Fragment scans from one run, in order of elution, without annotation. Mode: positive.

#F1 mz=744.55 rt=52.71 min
# 60-100%
227.2003
# 25-60%
307.2626 / 549.2490 / 550.2549
# 5-25%
525.1583 / 228.2036 / 386.1361 / 551.2572 / 308.2660 / 494.1938 / 299.0614 / 355.0696 / 359.0279 / 285.0090

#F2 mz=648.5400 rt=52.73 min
# 60-100%
283.2626 / 199.1691
# 25-60%
227.2004 / 255.2315
# 5-25%
284.2663 / 175.1329 / 200.1723 / 509.4557 / 157.1223 / 233.1738 / 278.2836
# 0-5%
264.2679 / 256.2339 / 228.2038

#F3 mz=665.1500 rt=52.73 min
# 60-100%
278.2838 / 175.1328
# 25-60%
264.2681 / 157.1222 / 279.2872 / 233.1745 / 292.2995
# 5-25%
523.4725 / 359.0274 / 227.2002 / 293.3035 / 265.2719 / 524.4766 / 280.2956

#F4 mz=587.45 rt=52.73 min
# 60-100%
474.3125
# 25-60%
475.3156 / 418.2498
# 5-25%
419.2531 / 530.3751 / 362.1871 / 476.3182
# 0-5%
531.3787 / 175.1328 / 363.1910 / 306.1252 / 420.2550 / 157.1223 / 532.3826

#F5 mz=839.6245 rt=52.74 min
# 60-100%
255.2316 / 256.2350
# 25-60%
117.0913 / 175.1329 / 227.2004
# 5-25%
257.2377 / 283.2628 / 157.1223 / 284.2663 / 228.2038 / 233.1746 / 133.0860 / 307.2631 / 184.0732

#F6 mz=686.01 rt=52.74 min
# 60-100%
547.4720
# 25-60%
285.0093 / 359.0278 / 355.0695
# 5-25%
233.1745 / 299.0613 / 360.0281 / 356.0699 / 361.0256 / 237.2211 / 225.0427 / 357.0683 / 286.0096 / 223.0636

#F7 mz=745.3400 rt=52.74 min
# 60-100%
227.2004 / 184.0733
# 25-60%
307.2628 / 195.0838 / 550.2552 / 549.2489
# 5-25%
228.2039 / 386.1366 / 525.1584 / 551.2578 / 494.1940 / 308.2663 / 175.1330 / 195.0030

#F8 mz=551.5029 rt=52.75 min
# 60-100%
59.0500
# 5-25%
57.0343 / 87.0447 / 117.0913 / 71.0863 / 95.0861 / 81.0705 / 57.0707 / 115.0757 / 69.0707 / 83.0862 / 99.0809 / 85.1018 / 109.1016

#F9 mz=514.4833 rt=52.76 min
# 60-100%
95.0861 / 109.1016 / 81.0705
# 25-60%
83.0861 / 97.1017 / 69.0706 / 59.0500 / 123.1170 / 111.1172
# 5-25%
67.0550 / 135.1169 / 121.1015 / 57.0707 / 137.1328

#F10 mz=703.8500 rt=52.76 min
# 60-100%
184.0732
# 5-25%
285.0088 / 299.0610 / 355.0692 / 357.0673 / 356.0699 / 359.0274 / 361.0258 / 286.0093 / 287.0065 / 301.0590 / 360.0282 / 300.0616
# 0-5%
225.0423

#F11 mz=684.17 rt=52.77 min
# 60-100%
278.2838 / 285.0092 / 175.1328 / 359.0277
# 25-60%
355.0691 / 299.0610 / 162.1123 / 279.2873 / 233.1744 / 157.1222 / 225.0424 / 664.6049 / 360.0280
# 5-25%
286.0101

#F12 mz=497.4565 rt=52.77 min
# 60-100%
95.0860 / 109.1015 / 81.0704
# 25-60%
97.1016 / 83.0861 / 69.0706 / 67.0549 / 123.1170 / 111.1171
# 5-25%
96.9956 / 135.1167 / 57.0707 / 137.1325 / 121.1014

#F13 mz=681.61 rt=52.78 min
# 60-100%
278.2838
# 25-60%
162.1123 / 663.6031
# 5-25%
279.2871 / 285.0091 / 359.0280 / 576.5350 / 175.1329 / 355.0690 / 264.2679 / 664.6060 / 679.5167 / 336.3256 / 250.2526

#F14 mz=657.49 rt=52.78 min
# 60-100%
309.2782 / 199.1691
# 25-60%
175.1328
# 5-25%
310.2815 / 233.1745 / 157.1222 / 290.2838 / 200.1726 / 307.2627 / 227.2002 / 446.3465 / 474.3114 / 278.2834 / 530.3728

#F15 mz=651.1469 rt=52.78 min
# 60-100%
175.1328 / 283.2627
# 25-60%
199.1692 / 284.2658 / 233.1744 / 157.1221 / 243.0874 / 200.1724 / 227.2005
# 5-25%
532.3697 / 533.3672 / 509.4611 / 307.2627 / 255.2316

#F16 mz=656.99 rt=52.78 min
# 60-100%
309.2784 / 199.1692
# 25-60%
175.1329
# 5-25%
233.1744 / 310.2813 / 157.1222 / 290.2837 / 474.3134 / 227.2001 / 200.1724 / 307.2634 / 278.2837 / 446.3465 / 530.3782

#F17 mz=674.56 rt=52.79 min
# 60-100%
309.2783 / 199.1691
# 25-60%
290.2838 / 278.2839
# 5-25%
310.2816 / 175.1329 / 311.2936 / 227.2004 / 200.1724 / 233.1745 / 292.2993 / 171.1379 / 291.2873 / 157.1223

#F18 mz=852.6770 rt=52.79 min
# 60-100%
255.2315
# 25-60%
227.2004 / 283.2628
# 5-25%
256.2350 / 284.2661 / 228.2044
# 0-5%
95.0858 / 89.0601 / 81.0704 / 71.0863 / 109.1016 / 69.0706 / 87.0447 / 73.0475

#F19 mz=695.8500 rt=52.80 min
# 60-100%
175.1329
# 25-60%
278.2838 / 233.1744 / 157.1223
# 5-25%
679.5974 / 162.1123 / 292.2997 / 171.1376 / 264.2680 / 311.2949 / 279.2873 / 307.2630 / 312.2982 / 176.1357

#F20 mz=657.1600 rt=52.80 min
# 60-100%
309.2783 / 199.1692
# 25-60%
175.1329
# 5-25%
233.1745 / 310.2820 / 157.1222 / 290.2839 / 227.2001 / 200.1724 / 474.3130 / 307.2622 / 278.2835 / 446.3441 / 535.4026

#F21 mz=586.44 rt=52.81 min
# 60-100%
474.3128
# 25-60%
475.3160 / 418.2501
# 5-25%
530.3755 / 419.2532 / 362.1873
# 0-5%
531.3796 / 476.3188 / 175.1330 / 227.2001 / 157.1223 / 363.1907 / 420.2563 / 324.2087

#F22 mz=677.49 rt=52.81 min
# 60-100%
278.2839 / 290.2838
# 25-60%
292.2993 / 175.1329 / 199.1692 / 264.2682 / 309.2779
# 5-25%
291.2873 / 279.2874 / 310.2815 / 233.1745 / 157.1222 / 311.2933 / 266.2838

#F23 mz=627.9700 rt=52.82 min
# 60-100%
227.2001 / 175.1328
# 25-60%
532.3676 / 233.1743 / 550.3788 / 184.0731 / 355.0693 / 474.3124
# 5-25%
533.3703 / 285.0088 / 551.3808 / 299.0612 / 228.2035 / 278.2834

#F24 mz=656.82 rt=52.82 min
# 60-100%
309.2784 / 199.1692 / 175.1329
# 25-60%
233.1745 / 157.1223 / 290.2838
# 5-25%
310.2816 / 227.2003 / 278.2840 / 446.3476 / 307.2627 / 200.1727 / 535.4042 / 497.3830

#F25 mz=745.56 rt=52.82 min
# 60-100%
184.0733
# 5-25%
227.2003 / 195.0838 / 550.2552 / 307.2627 / 549.2489 / 185.0766 / 551.2573 / 525.1583 / 386.1361 / 494.1936
# 0-5%
175.1329 / 228.2038 / 195.0030

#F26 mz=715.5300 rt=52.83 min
# 60-100%
262.2526 / 175.1328
# 25-60%
184.0732 / 233.1743 / 157.1222 / 227.2005 / 263.2559
# 5-25%
307.2628 / 250.2521 / 291.2155 / 176.1361 / 280.2630
# 0-5%
447.2919 / 159.1375

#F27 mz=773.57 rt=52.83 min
# 60-100%
175.1329 / 227.2003
# 25-60%
233.1746 / 184.0734 / 307.2627
# 5-25%
291.2157 / 299.0609 / 228.2044 / 176.1362 / 342.3000 / 355.0706 / 359.0281 / 621.4180 / 225.0425

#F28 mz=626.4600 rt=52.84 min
# 60-100%
175.1328 / 227.2002
# 25-60%
532.3672 / 439.2021 / 495.2662 / 233.1744 / 157.1223
# 5-25%
355.0685 / 550.3796 / 285.0093 / 496.2677 / 149.0234 / 533.3703 / 184.0734

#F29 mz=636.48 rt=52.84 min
# 60-100%
175.1329
# 25-60%
233.1746 / 157.1222
# 5-25%
149.0233 / 133.0860 / 291.2144 / 176.1364 / 536.5386 / 159.1378 / 223.0636 / 522.5246 / 367.2684 / 307.2634 / 251.1854

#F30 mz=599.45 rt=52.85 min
# 60-100%
175.1328
# 25-60%
157.1223 / 233.1744
# 5-25%
227.2004 / 255.2316 / 159.1381 / 176.1361 / 133.0860 / 447.2910 / 291.2162 / 149.0234 / 505.3329 / 309.2791 / 389.2505

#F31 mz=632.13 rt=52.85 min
# 60-100%
175.1328 / 283.2627 / 199.1691
# 25-60%
474.3126 / 227.2002 / 233.1744 / 157.1222 / 255.2315
# 5-25%
475.3158 / 133.0860 / 284.2662 / 530.3738 / 149.0233 / 522.5250

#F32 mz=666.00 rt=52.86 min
# 60-100%
175.1328
# 25-60%
523.4715 / 157.1222 / 233.1743 / 278.2838 / 359.0278
# 5-25%
532.3676 / 524.4747 / 227.2003 / 264.2681 / 505.3356 / 279.2871 / 307.2636 / 474.3128

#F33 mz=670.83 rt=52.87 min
# 60-100%
446.3473 / 532.3682 / 460.3629 / 175.1329 / 236.1491 / 227.2003
# 25-60%
550.3786 / 533.3710 / 428.3372 / 233.1744 / 442.3526 / 157.1223 / 447.3505 / 551.3813

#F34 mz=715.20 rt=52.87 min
# 60-100%
262.2526 / 175.1329
# 25-60%
184.0732 / 233.1745 / 227.2002 / 157.1223
# 5-25%
263.2574 / 307.2631 / 176.1359 / 234.1783 / 291.2159 / 250.2523 / 159.1379 / 280.2625

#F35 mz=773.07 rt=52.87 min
# 60-100%
175.1329
# 25-60%
227.2004 / 233.1745 / 184.0733 / 307.2627
# 5-25%
291.2156 / 299.0617 / 228.2038 / 176.1366 / 308.2661 / 225.0424 / 367.2676 / 474.3134 / 234.1778

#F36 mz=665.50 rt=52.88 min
# 60-100%
175.1328
# 25-60%
157.1222 / 233.1743 / 523.4724 / 278.2836
# 5-25%
264.2680 / 524.4742 / 227.2005 / 279.2874 / 359.0280 / 307.2623 / 292.3000 / 159.1380 / 474.3111

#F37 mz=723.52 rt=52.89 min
# 60-100%
184.0733
# 25-60%
551.5027
# 5-25%
185.0768 / 552.5061 / 175.1328 / 313.2731
# 0-5%
233.1746 / 186.0776 / 157.1224 / 553.5094 / 151.1481 / 227.2001 / 314.2759 / 307.2627

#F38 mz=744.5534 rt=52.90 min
# 60-100%
184.0733
# 5-25%
59.0500 / 86.0970 / 185.0769
# 0-5%
125.0000 / 57.0343 / 117.0912 / 60.0816 / 87.0446 / 195.0840 / 227.2000 / 115.0755 / 81.0706 / 95.0861

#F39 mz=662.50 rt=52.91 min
# 60-100%
278.2838 / 175.1328
# 25-60%
523.4718 / 264.2681 / 292.2994 / 290.2839 / 233.1745
# 5-25%
157.1222 / 279.2874 / 227.2004 / 291.2870 / 293.3027 / 474.3122 / 265.2714

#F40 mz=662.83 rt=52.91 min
# 60-100%
278.2838
# 25-60%
175.1329 / 523.4716 / 292.2993 / 264.2682 / 290.2839 / 233.1743 / 279.2875
# 5-25%
157.1222 / 227.2003 / 291.2869 / 265.2717 / 293.3026 / 474.3134

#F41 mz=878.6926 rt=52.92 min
# 60-100%
227.2004 / 309.2785
# 5-25%
228.2038 / 310.2820
# 0-5%
95.0860 / 81.0705 / 69.0706 / 83.0861 / 109.1016 / 89.0602 / 97.1016 / 67.0549 / 311.2871 / 71.0863

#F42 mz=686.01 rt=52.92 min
# 60-100%
175.1327 / 547.4715 / 290.2838 / 474.3782
# 25-60%
233.1742 / 157.1221 / 236.1488 / 446.3467 / 359.0279 / 149.0232 / 299.0616 / 355.0694 / 285.0095 / 278.2837

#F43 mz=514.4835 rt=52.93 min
# 60-100%
95.0861 / 109.1016 / 81.0705 / 59.0500
# 25-60%
97.1017 / 83.0862 / 69.0706 / 123.1171 / 111.1171 / 67.0550
# 5-25%
137.1325 / 121.1013 / 57.0707 / 125.1327

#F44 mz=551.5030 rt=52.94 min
# 60-100%
59.0500
# 5-25%
87.0446 / 57.0707 / 57.0343 / 71.0863 / 95.0860 / 81.0705 / 83.0861 / 117.0913 / 69.0706 / 98.9846 / 85.1017 / 109.1014 / 115.0755

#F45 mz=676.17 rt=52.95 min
# 60-100%
290.2838 / 278.2838
# 25-60%
291.2871
# 5-25%
175.1328 / 279.2876 / 292.2991 / 233.1742 / 264.2683 / 157.1221 / 266.2835 / 199.1691 / 309.2771 / 376.2513 / 304.2991

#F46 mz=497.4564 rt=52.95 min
# 60-100%
95.0860 / 109.1015 / 81.0705
# 25-60%
83.0861 / 97.1016 / 69.0706 / 67.0549 / 123.1170
# 5-25%
111.1171 / 59.0499 / 135.1167 / 121.1014 / 57.0707 / 55.0551

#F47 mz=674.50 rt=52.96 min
# 60-100%
290.2837 / 278.2837
# 5-25%
291.2873 / 175.1329 / 292.2992 / 279.2874 / 227.2001 / 233.1745 / 199.1690 / 309.2771 / 157.1222
# 0-5%
304.2990 / 376.2501 / 264.2686

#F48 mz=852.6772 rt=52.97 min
# 60-100%
227.2003 / 283.2627
# 5-25%
284.2662 / 228.2036 / 255.2313
# 0-5%
95.0859 / 89.0603 / 71.0862 / 81.0704 / 83.0860 / 109.1013 / 87.0447 / 85.1017 / 285.2688

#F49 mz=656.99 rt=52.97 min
# 60-100%
175.1328
# 25-60%
290.2837 / 233.1745 / 157.1222 / 474.3124 / 278.2837 / 227.2002 / 462.1877
# 5-25%
389.1604 / 530.3725 / 497.3849 / 291.2867 / 390.1657 / 328.2842

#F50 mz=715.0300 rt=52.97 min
# 60-100%
175.1328
# 25-60%
262.2527 / 233.1743 / 184.0732 / 157.1224 / 227.2004
# 5-25%
307.2628 / 263.2572 / 694.6165 / 176.1360 / 159.1380 / 291.2164 / 616.5251 / 162.1122

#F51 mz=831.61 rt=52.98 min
# 60-100%
175.1329
# 25-60%
307.2625 / 233.1745 / 474.3131 / 184.0732 / 299.0613 / 530.3766
# 5-25%
225.0426 / 227.2004 / 359.0272 / 285.0092 / 309.2776 / 355.0690 / 176.1364

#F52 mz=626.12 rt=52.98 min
# 60-100%
175.1328 / 227.2003
# 25-60%
157.1223 / 233.1743
# 5-25%
355.0693 / 149.0233 / 285.0089 / 299.0604 / 532.3694 / 439.2018 / 133.0859 / 184.0736 / 359.0284 / 278.2835

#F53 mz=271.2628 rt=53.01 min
# 60-100%
57.0707 / 71.0863
# 25-60%
69.0706 / 85.1018 / 121.0650 / 95.0860 / 89.0603 / 83.0861 / 81.0705 / 103.0758 / 109.1015
# 5-25%
97.1016 / 93.0704 / 107.0859

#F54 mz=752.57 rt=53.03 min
# 60-100%
563.5029 / 184.0733
# 25-60%
175.1328 / 564.5063 / 565.5162 / 233.1743
# 5-25%
157.1223 / 227.2006 / 313.2735 / 474.3124 / 307.2627 / 327.2871 / 537.4866 / 464.3126

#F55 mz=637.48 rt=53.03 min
# 60-100%
175.1328
# 25-60%
233.1744 / 157.1222
# 5-25%
389.1606 / 149.0233 / 462.1876 / 195.0838 / 184.0732 / 390.1683 / 447.2917 / 176.1359 / 291.2166 / 133.0860 / 505.3323

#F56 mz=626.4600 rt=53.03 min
# 60-100%
175.1328 / 227.2002
# 25-60%
157.1222 / 233.1742
# 5-25%
355.0695 / 149.0232 / 285.0096 / 299.0601 / 278.2843 / 176.1367 / 184.0730 / 359.0293 / 464.3129 / 264.2689

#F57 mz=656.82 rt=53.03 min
# 60-100%
175.1328 / 290.2839
# 25-60%
462.1888 / 233.1746 / 157.1223 / 278.2839 / 389.1595 / 390.1662
# 5-25%
227.2002 / 156.0323 / 463.1911 / 376.2516 / 195.0836 / 291.2869

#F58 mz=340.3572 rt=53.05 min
# 60-100%
340.3569
# 5-25%
57.0707 / 88.0763 / 69.0706 / 83.0861 / 71.0863 / 97.1017 / 102.0917 / 95.0859 / 101.0600 / 85.1017 / 81.0704 / 111.1170
# 0-5%
135.1168

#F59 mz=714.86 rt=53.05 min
# 60-100%
175.1328
# 25-60%
233.1743 / 157.1222 / 184.0732 / 227.2002 / 694.6168
# 5-25%
262.2523 / 307.2626 / 162.1123 / 616.5271 / 291.2164 / 695.6209 / 278.2841 / 159.1377

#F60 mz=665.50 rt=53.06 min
# 60-100%
175.1328
# 25-60%
523.4713 / 278.2838 / 157.1222 / 233.1745 / 359.0280
# 5-25%
264.2683 / 292.2995 / 293.3023 / 279.2874 / 524.4738 / 227.1997 / 265.2725 / 280.3000

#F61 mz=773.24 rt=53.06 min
# 60-100%
175.1329 / 184.0733
# 25-60%
233.1745 / 307.2628
# 5-25%
227.1993 / 478.3268 / 176.1360 / 299.0610 / 225.0424 / 355.0698 / 285.0085 / 359.0289 / 464.3106 / 309.2272

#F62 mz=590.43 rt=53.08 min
# 60-100%
227.2003 / 255.2315 / 175.1329 / 256.2349 / 228.2038
# 25-60%
476.3187 / 233.1744 / 475.3150
# 5-25%
572.5370 / 554.5317 / 464.3145 / 299.0621 / 588.5463 / 573.5410

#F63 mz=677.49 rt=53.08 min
# 60-100%
278.2838
# 25-60%
292.2993 / 290.2838 / 279.2872
# 5-25%
291.2869 / 340.3571 / 264.2681 / 233.1744 / 376.2515 / 266.2840 / 537.4882 / 296.2946 / 293.3020
# 0-5%
535.4725

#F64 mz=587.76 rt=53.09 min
# 60-100%
474.3127 / 255.2315 / 227.2003
# 25-60%
475.3159 / 418.2501
# 5-25%
256.2349 / 228.2035 / 175.1328 / 419.2535 / 530.3755 / 362.1870 / 476.3183 / 157.1221
# 0-5%
531.3794

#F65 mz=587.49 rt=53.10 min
# 60-100%
255.2315 / 227.2003 / 474.3127
# 25-60%
475.3162 / 418.2501
# 5-25%
256.2350 / 228.2037 / 530.3764 / 175.1329 / 419.2531 / 362.1872
# 0-5%
476.3194 / 531.3792 / 157.1221

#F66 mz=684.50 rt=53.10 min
# 60-100%
175.1328 / 458.3472 / 236.1492 / 682.5599
# 25-60%
460.3623 / 233.1746 / 157.1222 / 440.3368 / 285.0090 / 442.3506 / 459.3492 / 290.2835
# 5-25%
299.0608 / 359.0284

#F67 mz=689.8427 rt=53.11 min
# 60-100%
290.2838 / 278.2839
# 5-25%
175.1329 / 291.2873 / 304.2995 / 227.2003 / 279.2873 / 233.1744 / 157.1223 / 292.2992 / 255.2316 / 184.0733 / 558.5244 / 269.2469

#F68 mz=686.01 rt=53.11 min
# 60-100%
547.4730 / 290.2834 / 233.1744 / 355.0708
# 25-60%
299.0612 / 359.0282 / 683.5561 / 604.5217 / 459.3514 / 474.3762 / 307.2619 / 278.2835
# 5-25%
285.0089 / 225.0420

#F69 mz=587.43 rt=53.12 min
# 60-100%
255.2315 / 227.2003
# 25-60%
474.3127
# 5-25%
256.2349 / 475.3161 / 228.2036 / 418.2501 / 175.1328
# 0-5%
419.2538 / 530.3744 / 157.1223 / 476.3192 / 362.1856 / 233.1751

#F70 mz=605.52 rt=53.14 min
# 60-100%
255.2316 / 227.2004
# 5-25%
256.2349 / 228.2038 / 474.3131 / 175.1328
# 0-5%
475.3153 / 157.1223 / 233.1745 / 257.2376 / 229.2066 / 530.3748 / 418.2517 / 531.3784

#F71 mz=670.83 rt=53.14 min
# 60-100%
175.1329 / 227.2003
# 25-60%
233.1744 / 157.1223
# 5-25%
446.3473 / 299.0616 / 290.2844 / 307.2636 / 460.3629 / 236.1489 / 285.0087 / 225.0426 / 223.0632 / 355.0695

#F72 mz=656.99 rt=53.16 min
# 60-100%
175.1328 / 462.1886 / 290.2837
# 25-60%
389.1599 / 156.0324 / 390.1662 / 233.1744 / 157.1222 / 278.2838 / 376.2509 / 463.1918
# 5-25%
227.2004 / 195.0837 / 416.1461

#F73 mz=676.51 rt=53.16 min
# 60-100%
278.2838 / 290.2838
# 5-25%
175.1327 / 291.2869 / 279.2872 / 292.2991 / 156.0324 / 376.2513 / 266.2837 / 340.3568 / 233.1741 / 304.2986 / 157.1223 / 264.2681

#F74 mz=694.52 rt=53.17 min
# 60-100%
278.2838 / 175.1328
# 25-60%
233.1745 / 290.2836 / 279.2872 / 157.1221 / 291.2870 / 616.5262 / 292.2991
# 5-25%
227.1999 / 162.1122 / 184.0734 / 340.3567 / 255.2316

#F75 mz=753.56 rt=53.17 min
# 60-100%
184.0733 / 563.5032
# 25-60%
175.1328 / 565.5168 / 564.5068 / 340.3567 / 233.1746
# 5-25%
157.1224 / 313.2737 / 566.5233 / 227.2001 / 327.2884 / 176.1363 / 307.2636

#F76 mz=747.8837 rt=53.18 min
# 60-100%
184.0732
# 25-60%
309.2782
# 5-25%
185.0767 / 175.1328 / 310.2815 / 233.1743 / 186.0776
# 0-5%
195.0027 / 157.1220 / 307.2630 / 563.5026 / 478.3281 / 340.3573 / 464.3127

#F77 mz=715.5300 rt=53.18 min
# 60-100%
175.1328
# 25-60%
233.1745 / 184.0732 / 227.2002 / 157.1223
# 5-25%
307.2637 / 695.6213 / 616.5265 / 508.5058 / 340.3572 / 176.1357 / 357.1876 / 291.2158 / 159.1378

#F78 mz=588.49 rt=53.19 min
# 60-100%
255.2315 / 227.2003
# 5-25%
256.2350 / 228.2038 / 474.3107
# 0-5%
175.1328 / 418.2499 / 475.3180 / 257.2368 / 229.2069

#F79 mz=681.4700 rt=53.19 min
# 60-100%
340.3569
# 25-60%
341.3602
# 5-25%
292.2993 / 175.1328 / 458.3469 / 278.2836 / 233.1745 / 236.1489 / 264.2682 / 460.3626 / 293.3027 / 440.3372 / 157.1223
# 0-5%
279.2871

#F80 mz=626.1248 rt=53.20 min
# 60-100%
175.1327 / 227.2001
# 25-60%
233.1744 / 157.1222
# 5-25%
149.0233 / 299.0609 / 355.0695 / 285.0091 / 340.3566 / 359.0281 / 223.0631 / 225.0424 / 176.1363 / 159.1384

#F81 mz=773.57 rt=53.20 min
# 60-100%
175.1328
# 25-60%
233.1744 / 184.0733
# 5-25%
307.2626 / 299.0612 / 227.2005 / 291.2161 / 225.0423 / 355.0690 / 340.3567 / 176.1361 / 597.4290 / 359.0268 / 737.4995

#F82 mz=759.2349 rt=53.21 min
# 60-100%
184.0732 / 175.1328
# 25-60%
299.0612 / 355.0695 / 285.0091 / 233.1745 / 359.0280 / 195.0027 / 157.1222
# 5-25%
227.2002 / 225.0427 / 307.2627 / 223.0634 / 356.0697

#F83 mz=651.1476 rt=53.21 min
# 60-100%
175.1328 / 340.3567
# 25-60%
233.1744 / 157.1222
# 5-25%
341.3603 / 223.0634 / 227.2001 / 225.0425 / 176.1364 / 184.0730 / 291.2155 / 307.2639 / 312.3242 / 238.2519

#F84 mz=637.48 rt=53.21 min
# 60-100%
175.1328 / 340.3569
# 25-60%
157.1222 / 233.1743 / 389.1597
# 5-25%
462.1884 / 390.1671 / 341.3596 / 195.0836 / 149.0233 / 176.1362 / 223.0635 / 358.1945 / 291.2154

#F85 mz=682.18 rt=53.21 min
# 60-100%
340.3568
# 25-60%
341.3601
# 5-25%
175.1328 / 458.3470 / 292.2995 / 278.2835 / 233.1745 / 236.1491 / 460.3627 / 342.3635 / 264.2683 / 157.1220 / 440.3377
# 0-5%
293.3032

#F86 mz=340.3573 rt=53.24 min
# 60-100%
340.3568
# 5-25%
88.0762 / 102.0917 / 57.0707
# 0-5%
71.0863 / 116.1073 / 83.0860 / 74.0606 / 69.0706 / 97.1015 / 95.0860 / 100.0760 / 81.0703 / 109.1012

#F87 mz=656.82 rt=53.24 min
# 60-100%
175.1328 / 462.1884 / 290.2838
# 25-60%
233.1745 / 278.2838 / 157.1222 / 390.1664 / 389.1599 / 156.0324
# 5-25%
463.1924 / 376.2506 / 227.2004 / 195.0834 / 291.2864

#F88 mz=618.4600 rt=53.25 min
# 60-100%
175.1328
# 25-60%
157.1222 / 233.1742
# 5-25%
227.2003 / 291.2163 / 133.0857 / 159.1377 / 176.1359 / 505.3316 / 149.0231 / 563.3770 / 173.1169 / 572.5380 / 251.1846

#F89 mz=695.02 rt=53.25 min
# 60-100%
278.2837 / 175.1328
# 25-60%
292.2993 / 616.5270 / 233.1744 / 290.2835 / 157.1222 / 279.2873 / 340.3566
# 5-25%
291.2873 / 264.2685 / 162.1124 / 184.0730 / 227.2003

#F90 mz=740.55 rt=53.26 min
# 60-100%
551.5032
# 25-60%
552.5063 / 184.0733 / 299.0613
# 5-25%
340.3571 / 175.1329 / 313.2731 / 359.0280 / 553.5096 / 344.9755 / 239.0949 / 300.0612 / 233.1747 / 225.0427

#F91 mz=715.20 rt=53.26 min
# 60-100%
175.1329
# 25-60%
233.1745 / 184.0733 / 227.2004 / 157.1223 / 357.1878
# 5-25%
694.6152 / 307.2627 / 162.1127 / 508.5083 / 340.3565 / 695.6182 / 616.5302 / 309.2785

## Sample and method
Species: Theonella swinhoei
MS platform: Q Exactive
Preparation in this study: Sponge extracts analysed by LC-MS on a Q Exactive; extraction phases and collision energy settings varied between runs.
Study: Theonella swinhoei (white chemotype)
